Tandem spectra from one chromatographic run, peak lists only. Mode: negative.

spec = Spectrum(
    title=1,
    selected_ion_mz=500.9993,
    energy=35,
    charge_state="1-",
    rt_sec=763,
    msms=[(290.985,100),(296.995,54),(317.001,53),(356.976,52),(328.982,44),(376.982,36),(240.989,34),(337.007,32),(310.991,31),(216.989,27),(228.989,26),(357.014,22),(204.989,22),(112.985,21),(266.985,21),(154.992,21),(192.989,20),(306.980,20),(92.995,20),(276.988,19),(248.995,19),(170.987,18),(260.995,18),(222.999,16),(146.987,16),(254.986,15),(269.001,15),(396.989,15),(236.995,15),(278.985,15),(214.993,15),(220.983,14),(232.983,14),(186.998,14),(264.989,13),(128.996,13)]
)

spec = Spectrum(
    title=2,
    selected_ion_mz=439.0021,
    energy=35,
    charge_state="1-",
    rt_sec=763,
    msms=[(266.985,100),(228.988,91),(170.987,83),(294.980,72),(216.989,60),(146.987,59),(92.995,59),(204.988,57),(152.996,53),(192.989,52),(180.989,52),(178.992,52),(96.960,47),(248.995,47),(154.992,44),(173.002,44),(314.986,43),(378.979,43),(142.992,42),(198.998,42),(190.993,40),(186.998,39),(244.983,39),(68.995,38),(202.992,37),(182.986,36),(112.985,35),(108.990,32),(128.996,31),(270.998,30),(264.989,30),(334.992,30),(130.992,30),(222.998,29),(230.986,28),(120.990,27)]
)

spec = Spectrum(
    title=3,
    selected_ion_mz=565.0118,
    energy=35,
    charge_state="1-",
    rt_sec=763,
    msms=[(352.982,100),(314.985,89),(341.001,79),(380.976,76),(400.983,66),(361.007,63),(320.995,54),(334.991,50),(381.013,42),(354.998,36),(420.989,35),(278.985,34),(302.985,32),(216.988,32),(228.989,31),(204.989,31),(112.985,30),(170.987,28),(108.990,28),(440.996,27),(260.995,27),(240.989,26),(266.986,26),(92.995,26),(272.996,25),(232.984,25),(256.984,25),(290.985,25),(300.989,24),(284.995,24),(372.988,23),(401.018,23),(220.983,22),(128.996,21),(330.980,21),(293.001,20)]
)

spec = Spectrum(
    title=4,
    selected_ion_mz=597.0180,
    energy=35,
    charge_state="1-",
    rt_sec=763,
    msms=[(392.977,100),(364.982,91),(326.985,85),(412.983,57),(332.995,49),(279.231,48),(315.253,46),(432.989,46),(280.235,46),(346.991,46),(353.001,44),(373.007,43),(316.257,40),(112.985,37),(452.994,31),(290.985,30),(228.989,30),(272.995,29),(314.241,29),(92.995,28),(297.243,27),(108.990,26),(246.999,25),(342.980,25),(366.998,25),(313.237,24),(240.989,24),(266.987,24),(154.992,23),(578.487,23),(170.987,23),(433.023,23),(216.988,22),(314.986,22),(248.995,22),(276.989,22)]
)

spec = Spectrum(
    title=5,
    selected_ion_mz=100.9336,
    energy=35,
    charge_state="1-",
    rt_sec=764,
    msms=[(100.933,100),(83.930,61),(57.034,2)]
)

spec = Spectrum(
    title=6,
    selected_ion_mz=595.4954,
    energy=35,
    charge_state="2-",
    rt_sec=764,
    msms=[(595.492,100),(577.482,10),(315.253,7),(279.232,5),(297.243,3),(559.471,3),(313.238,3),(178.296,2),(281.248,1),(390.997,1),(364.981,1),(431.009,1),(295.227,1),(346.992,1),(411.005,1),(370.992,1),(515.481,1),(362.986,1),(430.974,1),(366.998,1),(575.001,1),(575.024,1),(450.979,1),(382.992,1),(342.980,1),(350.986,1),(387.004,1),(326.986,1),(410.985,1),(470.986,1),(471.018,1),(314.986,1),(344.995,1),(384.987,1),(334.992,1),(577.013,1)]
)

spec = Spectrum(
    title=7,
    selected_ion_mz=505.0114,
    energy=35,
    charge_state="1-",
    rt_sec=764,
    msms=[(340.982,100),(360.988,45),(380.995,29),(290.986,24),(112.985,11),(204.989,10),(216.989,10),(146.987,10),(310.992,10),(296.995,10),(292.983,9),(264.989,9),(266.986,9),(198.998,9),(219.004,9),(252.990,9),(338.985,8),(401.001,8),(180.990,8),(170.986,8),(242.986,8),(236.995,8),(312.990,8),(240.989,8),(245.003,8),(192.989,8),(92.995,8),(108.990,7),(268.984,7),(130.992,7),(341.004,7),(68.995,7),(116.995,7),(244.985,7),(94.994,6),(314.986,6)]
)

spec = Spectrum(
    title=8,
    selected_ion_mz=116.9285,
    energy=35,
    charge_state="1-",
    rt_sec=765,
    msms=[(99.925,100),(116.928,60),(100.925,7),(73.029,5)]
)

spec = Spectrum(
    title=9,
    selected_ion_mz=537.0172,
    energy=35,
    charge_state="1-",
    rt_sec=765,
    msms=[(352.982,100),(372.988,60),(302.986,27),(392.995,26),(112.985,17),(248.995,14),(92.995,14),(322.992,13),(204.989,13),(146.987,13),(266.986,12),(170.987,12),(96.960,11),(413.001,11),(108.990,11),(214.993,11),(216.988,11),(192.989,10),(242.986,10),(228.989,10),(324.990,10),(286.992,9),(232.983,9),(316.984,9),(350.986,8),(240.990,8),(98.955,8),(278.986,8),(269.002,8),(68.995,8),(340.983,7),(220.985,7),(289.009,7),(300.990,7),(304.984,7),(272.996,7)]
)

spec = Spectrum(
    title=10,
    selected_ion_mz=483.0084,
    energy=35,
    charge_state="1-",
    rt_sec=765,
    msms=[(290.985,100),(318.980,97),(338.986,74),(358.992,52),(252.988,44),(272.995,39),(279.004,37),(299.011,28),(268.983,27),(266.986,27),(92.995,26),(240.989,26),(216.989,24),(192.989,24),(146.987,24),(204.988,23),(244.983,23),(112.985,22),(310.991,22),(108.990,22),(154.992,21),(258.998,21),(293.001,21),(222.998,20),(178.992,20),(228.989,19),(378.998,19),(288.989,19),(254.986,18),(170.987,17),(94.994,17),(260.996,17),(232.983,17),(220.983,16),(202.992,16),(186.998,16)]
)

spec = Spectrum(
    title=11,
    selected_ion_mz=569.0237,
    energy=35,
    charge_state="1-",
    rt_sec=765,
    msms=[(364.982,100),(283.263,76),(384.988,60),(404.995,39),(425.001,24),(284.266,19),(314.985,16),(334.992,14),(266.986,12),(278.986,12),(204.988,11),(290.986,11),(112.985,11),(360.989,10),(288.989,10),(264.989,10),(445.007,9),(316.983,9),(222.999,9),(68.995,9),(281.002,9),(302.987,9),(108.990,8),(340.982,8),(146.987,8),(216.989,8),(228.990,8),(341.002,8),(272.996,8),(244.983,8),(192.989,8),(92.995,7),(284.996,7),(378.980,7),(268.984,7),(224.068,7)]
)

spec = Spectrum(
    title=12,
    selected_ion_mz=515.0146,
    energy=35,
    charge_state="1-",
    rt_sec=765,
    msms=[(350.986,100),(302.985,92),(330.980,86),(74.024,80),(370.992,50),(322.991,50),(284.995,47),(264.989,45),(291.004,35),(112.985,31),(228.988,31),(305.001,30),(266.985,30),(311.011,28),(216.989,28),(214.993,28),(170.987,27),(278.986,27),(391.000,26),(300.990,25),(204.989,25),(331.016,25),(92.995,25),(272.995,25),(146.987,24),(192.989,24),(248.995,24),(252.989,23),(255.004,22),(108.990,21),(240.989,21),(68.995,21),(182.986,21),(180.989,19),(210.998,19),(325.008,19)]
)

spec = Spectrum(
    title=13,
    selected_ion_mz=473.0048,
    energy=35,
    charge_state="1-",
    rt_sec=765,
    msms=[(328.982,100),(348.988,56),(112.985,22),(278.985,20),(68.995,20),(204.988,18),(205.159,18),(368.993,17),(224.996,16),(252.989,14),(128.996,14),(245.002,13),(326.985,13),(216.988,13),(298.992,13),(170.987,13),(280.984,12),(180.989,12),(92.995,12),(262.993,12),(276.989,12),(265.008,11),(300.990,11),(264.989,11),(306.980,11),(256.983,11),(304.983,11),(146.987,10),(242.986,10),(228.989,10),(94.994,10),(272.995,10),(87.008,10),(108.990,10),(192.989,10),(244.984,9)]
)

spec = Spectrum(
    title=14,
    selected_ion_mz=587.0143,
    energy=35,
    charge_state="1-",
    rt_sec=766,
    msms=[(402.978,100),(422.985,48),(352.981,41),(442.991,28),(372.988,21),(146.987,18),(112.985,18),(462.998,17),(298.993,17),(316.983,16),(318.999,16),(334.993,16),(204.989,15),(314.987,15),(302.986,15),(288.989,15),(270.998,15),(264.989,14),(374.985,14),(250.993,14),(178.993,13),(258.999,13),(180.990,13),(108.990,13),(248.996,13),(290.985,13),(338.986,13),(240.990,13),(216.989,13),(252.989,12),(262.992,12),(94.994,12),(333.984,12),(68.995,12),(322.992,11),(284.995,11)]
)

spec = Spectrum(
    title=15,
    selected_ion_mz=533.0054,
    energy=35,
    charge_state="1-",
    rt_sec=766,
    msms=[(302.985,100),(368.976,100),(340.982,91),(329.001,69),(388.983,56),(322.991,50),(308.995,47),(349.007,45),(272.995,43),(266.985,39),(146.987,35),(290.985,35),(252.989,34),(216.989,33),(369.013,33),(408.989,32),(204.989,32),(228.989,31),(248.995,30),(318.980,30),(112.985,30),(288.989,29),(92.995,29),(240.989,29),(108.990,27),(68.995,25),(278.985,24),(260.995,24),(170.986,24),(220.983,22),(222.999,22),(342.998,22),(186.998,21),(154.992,21),(281.001,20),(116.995,19)]
)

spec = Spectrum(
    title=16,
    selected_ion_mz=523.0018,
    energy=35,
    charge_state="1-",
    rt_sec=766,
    msms=[(378.978,100),(398.985,39),(216.989,30),(112.985,28),(309.984,25),(330.979,24),(92.995,22),(292.983,21),(108.990,20),(242.986,20),(248.995,19),(192.989,19),(254.986,19),(302.986,19),(246.998,18),(418.993,18),(170.987,17),(94.994,17),(298.993,17),(262.993,17),(266.986,17),(182.987,16),(290.986,16),(328.983,16),(68.995,16),(315.005,16),(310.994,16),(220.983,15),(232.984,15),(204.989,14),(294.999,14),(274.993,14),(282.999,14),(180.990,14),(291.005,14),(270.998,14)]
)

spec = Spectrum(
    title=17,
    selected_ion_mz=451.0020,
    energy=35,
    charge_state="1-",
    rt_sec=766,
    msms=[(306.980,100),(240.988,82),(278.985,70),(326.986,66),(204.989,51),(246.998,48),(260.994,42),(267.004,40),(92.995,35),(228.989,35),(346.992,35),(146.987,34),(108.990,33),(232.983,30),(287.010,30),(112.985,29),(266.986,29),(256.984,29),(154.992,29),(302.986,28),(186.998,27),(390.979,27),(192.989,26),(298.992,25),(68.995,24),(210.998,24),(170.986,24),(216.989,24),(254.986,22),(190.992,22),(178.992,22),(350.986,21),(231.004,21),(166.992,21),(202.993,21),(242.986,20)]
)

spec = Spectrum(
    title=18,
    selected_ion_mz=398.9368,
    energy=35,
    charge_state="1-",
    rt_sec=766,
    msms=[(79.957,100),(98.955,66),(398.935,23),(96.960,22),(118.992,13),(210.998,11),(290.985,10),(231.004,9),(190.992,9),(178.992,8),(252.989,8),(68.995,7),(206.987,7),(226.993,7),(228.989,7),(112.985,7),(168.989,7),(92.995,7),(318.980,7),(116.995,6),(82.960,6),(108.990,6),(266.985,6),(234.998,6),(254.987,6),(216.989,6),(255.004,6),(170.987,6),(294.980,5),(222.998,5),(202.992,5),(128.996,5),(154.992,5),(198.998,5),(140.995,5),(338.986,5)]
)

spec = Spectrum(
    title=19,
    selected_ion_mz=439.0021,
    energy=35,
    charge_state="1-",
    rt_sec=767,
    msms=[(266.985,100),(146.987,70),(294.980,66),(216.989,66),(228.988,65),(170.987,56),(68.995,55),(314.986,54),(178.992,51),(204.988,50),(202.992,47),(96.960,43),(222.999,42),(128.996,40),(248.995,40),(108.990,39),(92.995,39),(192.989,39),(182.987,39),(154.992,38),(112.985,38),(180.989,37),(152.996,36),(264.989,36),(244.983,36),(173.002,35),(338.986,34),(250.993,33),(116.995,32),(198.998,32),(378.979,32),(186.998,31),(240.989,31),(142.992,31),(190.993,29),(219.004,28)]
)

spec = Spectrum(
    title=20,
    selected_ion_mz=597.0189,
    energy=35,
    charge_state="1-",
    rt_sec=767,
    msms=[(364.981,100),(392.976,78),(326.985,74),(346.991,50),(412.983,47),(373.007,46),(432.989,44),(332.995,40),(112.985,36),(452.995,35),(353.001,35),(290.986,31),(342.980,30),(108.990,29),(340.982,28),(314.986,28),(366.998,27),(296.995,27),(276.989,27),(228.989,27),(393.013,26),(92.995,25),(312.990,24),(248.995,24),(170.987,23),(384.989,23),(244.984,22),(268.984,22),(284.995,21),(220.983,21),(202.993,21),(192.988,20),(264.989,20),(278.986,20),(316.983,20),(266.986,20)]
)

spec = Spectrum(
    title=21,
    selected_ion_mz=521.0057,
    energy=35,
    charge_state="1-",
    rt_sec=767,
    msms=[(290.985,100),(112.985,79),(356.977,55),(328.982,48),(248.995,45),(216.989,43),(242.986,43),(170.987,40),(254.985,40),(204.989,38),(278.986,38),(266.986,37),(228.989,35),(146.987,35),(269.002,34),(376.982,34),(310.991,32),(108.990,32),(264.989,31),(326.986,30),(182.987,30),(192.989,29),(128.996,29),(288.989,29),(166.993,28),(92.995,27),(292.983,27),(190.993,27),(262.993,27),(336.989,27),(312.990,26),(284.995,26),(210.999,26),(214.993,25),(352.981,25),(236.995,25)]
)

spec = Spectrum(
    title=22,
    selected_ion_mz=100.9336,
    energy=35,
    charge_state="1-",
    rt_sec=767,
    msms=[(100.933,100),(83.930,62),(57.034,2)]
)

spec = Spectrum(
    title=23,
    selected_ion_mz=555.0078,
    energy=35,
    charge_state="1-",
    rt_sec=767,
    msms=[(390.978,100),(340.982,46),(410.985,35),(112.985,23),(430.991,23),(481.424,21),(266.985,21),(463.413,21),(216.989,16),(346.991,16),(327.005,15),(204.989,15),(146.987,13),(314.986,13),(342.981,13),(286.993,13),(324.990,13),(94.994,13),(108.990,13),(360.988,13),(307.000,12),(228.989,12),(303.005,12),(331.000,12),(92.995,12),(248.996,11),(226.993,11),(170.987,11),(252.989,10),(272.995,10),(258.998,10),(220.984,10),(351.007,10),(219.004,10),(296.996,10),(319.000,10)]
)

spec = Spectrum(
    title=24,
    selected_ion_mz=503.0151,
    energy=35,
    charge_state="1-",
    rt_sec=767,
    msms=[(290.986,100),(318.980,98),(338.986,78),(170.987,65),(216.988,61),(112.985,55),(204.989,49),(92.995,43),(358.992,42),(228.989,38),(152.996,37),(254.986,36),(252.989,36),(146.987,35),(272.995,35),(242.986,35),(198.998,34),(248.995,34),(180.989,34),(128.996,32),(94.994,32),(240.989,32),(186.998,32),(378.978,32),(310.992,31),(108.990,30),(266.986,29),(236.995,29),(154.992,29),(178.992,29),(192.989,29),(226.993,28),(274.993,28),(246.998,28),(130.992,27),(210.998,27)]
)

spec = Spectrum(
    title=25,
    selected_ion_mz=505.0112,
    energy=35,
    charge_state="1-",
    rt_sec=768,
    msms=[(340.982,100),(360.989,41),(290.986,27),(380.995,21),(112.985,16),(146.987,13),(292.984,12),(180.989,12),(254.985,11),(216.989,11),(204.989,11),(92.995,11),(170.987,11),(128.996,10),(268.984,10),(219.004,10),(296.996,10),(108.990,10),(68.995,10),(272.996,10),(192.989,9),(266.986,9),(310.992,9),(288.990,9),(154.992,9),(242.986,9),(276.990,8),(316.983,8),(220.984,8),(312.990,8),(226.993,8),(282.999,7),(317.002,7),(338.986,7),(332.996,7),(281.001,7)]
)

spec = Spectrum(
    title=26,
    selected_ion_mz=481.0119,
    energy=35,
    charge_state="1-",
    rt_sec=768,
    msms=[(255.232,100),(268.983,87),(272.995,79),(290.985,72),(240.989,69),(112.985,56),(170.987,51),(283.263,50),(252.988,49),(288.989,47),(293.001,47),(108.990,47),(296.977,47),(296.995,46),(356.976,42),(92.995,42),(216.989,42),(266.985,39),(202.992,39),(244.983,38),(316.984,38),(264.989,36),(256.235,35),(246.999,35),(222.998,35),(178.992,34),(276.988,33),(116.995,33),(152.996,32),(228.989,32),(214.993,31),(314.985,31),(328.981,30),(210.999,30),(182.987,29),(336.990,29)]
)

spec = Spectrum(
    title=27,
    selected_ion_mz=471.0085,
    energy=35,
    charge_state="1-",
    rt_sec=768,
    msms=[(278.985,100),(306.980,90),(204.988,76),(240.988,68),(326.986,64),(178.992,63),(112.985,59),(92.995,57),(154.992,50),(120.990,50),(210.998,48),(216.988,47),(170.987,47),(214.993,42),(242.986,42),(228.989,39),(186.998,39),(68.995,38),(190.993,38),(260.995,38),(254.986,38),(130.992,38),(146.987,38),(298.992,36),(180.989,36),(276.989,36),(236.995,34),(152.996,33),(166.992,33),(142.992,31),(208.983,30),(281.001,30),(182.987,30),(346.992,30),(250.993,30),(192.989,30)]
)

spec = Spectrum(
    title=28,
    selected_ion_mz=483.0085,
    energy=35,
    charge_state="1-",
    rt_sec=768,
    msms=[(290.985,100),(318.980,82),(338.986,76),(358.992,48),(272.994,43),(252.988,36),(216.988,33),(268.983,31),(112.985,28),(310.992,28),(378.999,28),(279.004,28),(204.988,27),(266.985,24),(293.001,23),(92.995,22),(240.988,22),(170.987,22),(299.010,22),(68.995,21),(288.989,20),(154.992,20),(228.989,20),(146.987,20),(108.990,19),(314.986,18),(182.987,18),(192.989,18),(254.985,17),(244.984,17),(258.998,17),(202.993,17),(402.980,17),(260.995,17),(152.996,16),(278.986,16)]
)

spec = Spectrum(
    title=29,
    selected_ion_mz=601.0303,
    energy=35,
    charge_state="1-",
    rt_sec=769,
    msms=[(376.982,100),(396.988,72),(416.995,39),(437.000,35),(112.985,29),(326.985,28),(340.982,22),(390.979,21),(216.989,18),(346.991,18),(457.006,18),(266.986,17),(146.987,16),(352.983,14),(290.986,14),(302.986,14),(240.989,13),(170.987,13),(348.988,12),(228.990,12),(68.995,12),(374.985,12),(252.989,11),(248.995,11),(108.990,11),(366.998,11),(300.990,11),(214.993,10),(278.985,10),(293.002,10),(232.984,10),(303.005,10),(296.995,10),(310.993,10),(274.993,10),(328.983,10)]
)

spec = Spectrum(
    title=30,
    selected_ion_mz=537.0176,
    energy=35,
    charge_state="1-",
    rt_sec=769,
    msms=[(352.982,100),(372.988,72),(392.994,37),(112.985,27),(413.001,18),(302.986,18),(266.985,17),(108.990,15),(248.996,14),(146.987,13),(216.989,13),(228.988,13),(322.992,12),(68.995,12),(92.995,12),(232.983,12),(254.986,12),(130.992,11),(304.983,11),(289.008,10),(276.989,10),(170.987,10),(309.015,10),(242.986,10),(284.996,10),(192.990,9),(288.989,9),(366.978,9),(94.994,9),(316.983,9),(348.988,9),(158.987,9),(281.001,9),(290.985,9),(180.990,9),(278.986,9)]
)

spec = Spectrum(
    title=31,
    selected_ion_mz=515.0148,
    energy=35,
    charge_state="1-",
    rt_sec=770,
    msms=[(330.980,100),(302.985,93),(350.986,87),(322.991,59),(112.985,50),(264.988,44),(74.024,42),(305.001,41),(284.995,36),(370.992,35),(204.988,32),(248.995,31),(266.986,31),(291.004,31),(216.989,30),(300.989,30),(170.987,30),(228.988,29),(92.995,29),(390.999,28),(255.004,27),(182.987,27),(252.989,26),(108.990,26),(278.986,26),(154.992,26),(192.989,24),(254.986,23),(220.983,22),(414.979,22),(286.993,22),(178.992,22),(210.999,22),(214.993,21),(256.984,21),(246.999,21)]
)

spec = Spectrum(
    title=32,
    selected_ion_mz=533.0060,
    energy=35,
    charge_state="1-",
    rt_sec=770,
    msms=[(302.985,100),(340.982,82),(368.976,77),(329.001,54),(388.982,43),(322.992,41),(266.985,39),(112.985,38),(308.995,38),(228.989,37),(349.007,35),(290.985,33),(216.988,32),(204.989,32),(248.995,31),(318.979,30),(408.989,30),(272.995,29),(146.987,29),(170.987,25),(92.995,25),(192.989,23),(360.987,23),(220.983,23),(240.989,22),(264.990,22),(369.013,22),(260.995,22),(278.985,21),(284.995,20),(154.992,20),(296.994,20),(108.990,20),(242.986,19),(68.995,19),(342.997,19)]
)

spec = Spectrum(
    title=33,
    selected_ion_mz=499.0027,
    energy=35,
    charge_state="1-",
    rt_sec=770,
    msms=[(290.985,100),(268.983,89),(240.989,80),(314.986,71),(306.980,69),(112.985,67),(170.987,64),(92.995,61),(334.992,56),(278.985,54),(216.989,53),(256.983,53),(108.990,52),(246.999,50),(288.990,50),(192.989,49),(182.986,47),(178.992,47),(228.988,45),(264.989,45),(266.985,44),(226.993,44),(222.999,44),(220.984,44),(328.982,43),(128.996,43),(334.974,42),(238.993,42),(146.987,42),(302.986,41),(210.999,41),(352.982,41),(190.993,41),(152.996,41),(310.992,40),(68.995,40)]
)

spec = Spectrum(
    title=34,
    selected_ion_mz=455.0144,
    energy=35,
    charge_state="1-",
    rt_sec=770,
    msms=[(290.985,100),(310.992,54),(192.989,40),(330.998,38),(304.982,37),(112.985,35),(204.989,33),(254.985,33),(92.995,27),(266.986,26),(146.987,25),(154.992,24),(240.989,23),(242.986,22),(328.982,21),(216.989,20),(170.987,20),(326.985,19),(278.985,19),(68.995,19),(130.992,19),(238.993,18),(302.985,17),(228.990,15),(108.990,15),(262.993,15),(100.933,15),(288.990,15),(246.998,14),(182.987,14),(220.983,14),(166.992,13),(214.993,13),(142.992,13),(196.985,13),(152.996,12)]
)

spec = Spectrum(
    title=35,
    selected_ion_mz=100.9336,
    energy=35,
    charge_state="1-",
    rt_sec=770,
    msms=[(100.933,100),(83.930,70)]
)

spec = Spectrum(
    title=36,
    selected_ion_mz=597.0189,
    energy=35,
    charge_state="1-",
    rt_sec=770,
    msms=[(364.982,100),(392.976,88),(326.986,82),(412.983,70),(346.992,62),(112.985,48),(432.988,48),(314.986,41),(373.007,40),(290.986,38),(332.995,37),(216.988,37),(266.986,36),(272.995,35),(278.985,34),(334.991,34),(384.988,33),(108.990,31),(146.987,30),(264.989,28),(452.995,28),(366.997,28),(317.001,28),(302.985,27),(296.995,27),(353.001,27),(240.989,26),(284.995,26),(68.995,25),(340.981,25),(190.993,25),(256.983,24),(342.980,24),(288.989,24),(276.989,22),(228.989,22)]
)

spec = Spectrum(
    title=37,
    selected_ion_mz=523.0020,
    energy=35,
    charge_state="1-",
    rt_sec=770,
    msms=[(378.978,100),(398.985,37),(328.982,29),(309.984,29),(216.989,26),(294.999,24),(254.986,24),(274.992,23),(68.995,23),(112.985,23),(204.989,18),(290.986,18),(236.995,17),(339.005,17),(330.980,17),(242.986,17),(326.986,17),(315.005,16),(267.004,16),(192.989,16),(92.995,16),(350.985,16),(240.989,16),(314.986,16),(146.987,15),(302.987,15),(318.999,15),(226.993,15),(292.983,15),(262.992,14),(310.993,14),(418.992,14),(268.982,14),(298.994,14),(220.983,14),(266.986,14)]
)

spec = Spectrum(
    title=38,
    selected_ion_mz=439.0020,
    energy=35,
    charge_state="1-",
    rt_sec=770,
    msms=[(266.985,100),(228.989,72),(294.980,69),(216.989,68),(146.987,65),(92.995,63),(170.987,58),(314.986,52),(173.002,51),(152.996,51),(178.992,49),(192.988,49),(68.995,48),(248.995,46),(112.985,44),(180.989,44),(264.989,42),(204.989,42),(154.992,41),(142.992,41),(202.993,39),(190.993,38),(132.990,37),(182.987,36),(108.990,35),(250.993,35),(186.998,34),(128.996,34),(338.985,34),(244.983,33),(378.978,33),(290.986,32),(130.992,32),(116.995,30),(218.987,29),(270.999,28)]
)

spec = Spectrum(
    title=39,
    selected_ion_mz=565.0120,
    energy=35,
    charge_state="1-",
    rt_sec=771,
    msms=[(314.985,100),(352.982,85),(400.983,83),(380.977,82),(341.001,62),(320.994,58),(334.991,42),(228.989,42),(361.008,41),(112.985,41),(420.990,41),(381.013,40),(290.985,36),(216.989,34),(266.986,34),(108.990,34),(302.985,34),(372.988,33),(354.998,33),(264.989,33),(146.987,33),(240.989,32),(278.985,31),(192.989,29),(246.999,28),(248.995,28),(305.001,28),(204.989,28),(92.995,28),(284.995,28),(276.990,28),(272.995,26),(260.995,26),(322.991,26),(312.989,25),(170.987,25)]
)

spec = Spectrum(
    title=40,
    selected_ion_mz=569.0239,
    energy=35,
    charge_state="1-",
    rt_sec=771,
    msms=[(283.264,100),(364.982,51),(384.989,33),(404.996,25),(284.267,19),(425.002,19),(266.986,13),(112.985,12),(224.069,11),(508.340,10),(328.983,9),(316.983,9),(298.993,9),(290.986,8),(216.989,8),(314.986,8),(108.990,8),(242.987,8),(445.008,8),(334.992,8),(354.999,8),(204.989,8),(281.002,8),(278.986,8),(288.990,7),(232.984,7),(378.979,7),(128.996,6),(304.984,6),(68.995,6),(310.993,6),(154.992,6),(292.984,6),(260.997,6),(248.996,6),(336.990,6)]
)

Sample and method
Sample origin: Homo sapiens
Acquired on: Thermo Orbitrap Fusion Lumos Tribrid
Clinical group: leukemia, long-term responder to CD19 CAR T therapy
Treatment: CD19 CAR T cell therapy
Time: day 28 after CAR T infusion
Material: bone marrow serum
Method: reversed-phase negative
This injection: sample source: Bone marrow serum
Study: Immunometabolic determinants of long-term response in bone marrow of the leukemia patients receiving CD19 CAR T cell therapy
